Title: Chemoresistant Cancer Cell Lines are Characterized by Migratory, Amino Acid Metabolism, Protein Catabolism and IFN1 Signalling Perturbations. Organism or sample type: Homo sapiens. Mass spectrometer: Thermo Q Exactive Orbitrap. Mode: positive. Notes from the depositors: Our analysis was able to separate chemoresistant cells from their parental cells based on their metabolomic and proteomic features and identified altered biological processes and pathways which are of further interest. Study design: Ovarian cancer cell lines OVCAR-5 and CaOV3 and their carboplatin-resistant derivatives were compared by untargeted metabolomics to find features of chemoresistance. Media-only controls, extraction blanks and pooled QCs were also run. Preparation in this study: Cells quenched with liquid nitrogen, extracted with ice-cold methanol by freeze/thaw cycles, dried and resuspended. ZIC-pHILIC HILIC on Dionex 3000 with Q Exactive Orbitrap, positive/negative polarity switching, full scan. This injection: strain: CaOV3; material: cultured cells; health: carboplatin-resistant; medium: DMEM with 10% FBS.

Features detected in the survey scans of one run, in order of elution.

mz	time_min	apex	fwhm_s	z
826.739	14.16	9.5e5	27	-
486.838	14.17	4.3e6	83	-
999.776	14.17	3.2e6	27	-
130.958	14.17	3.2e6	126	-
937.777	14.17	3.0e6	38	-
844.775	14.17	1.6e6	48	-
1012.739	14.17	1.5e6	24	-
1011.768	14.17	1.3e6	23	-
1211.708	14.17	1.1e6	25	-
791.792	14.17	1.1e6	26	-
86.537	14.17	1.0e6	12	-
853.793	14.19	3.5e6	27	-
1198.744	14.19	3.5e6	78	-
685.829	14.19	2.9e6	33	-
782.775	14.19	2.5e6	28	-
717.331	14.19	1.1e6	30	-
832.815	14.19	9.5e5	9	-
769.811	14.20	4.3e6	32	-
979.767	14.20	3.0e6	29	-
1147.734	14.20	2.9e6	23	1
760.793	14.20	2.7e6	57	-
643.838	14.20	2.2e6	69	-
864.787	14.20	1.8e6	23	-
886.794	14.20	1.5e6	48	-
1273.706	14.20	1.3e6	21	-
241.881	14.20	1.3e6	27	-
1148.231	14.20	9.4e5	14	2
173.078	14.20	8.8e5	7	-
105.042	14.22	5.0e6	24	-
811.803	14.22	4.3e6	33	-
530.828	14.22	4.0e6	90	-
1021.760	14.22	2.9e6	32	-
147.998	14.22	2.2e6	38	-
398.885	14.22	2.1e6	39	-
658.774	14.22	1.9e6	53	-
1096.723	14.22	1.7e6	15	-
720.775	14.22	1.6e6	32	-
896.285	14.22	1.6e6	12	-
1180.705	14.22	1.3e6	30	-
1190.226	14.22	1.2e6	20	-
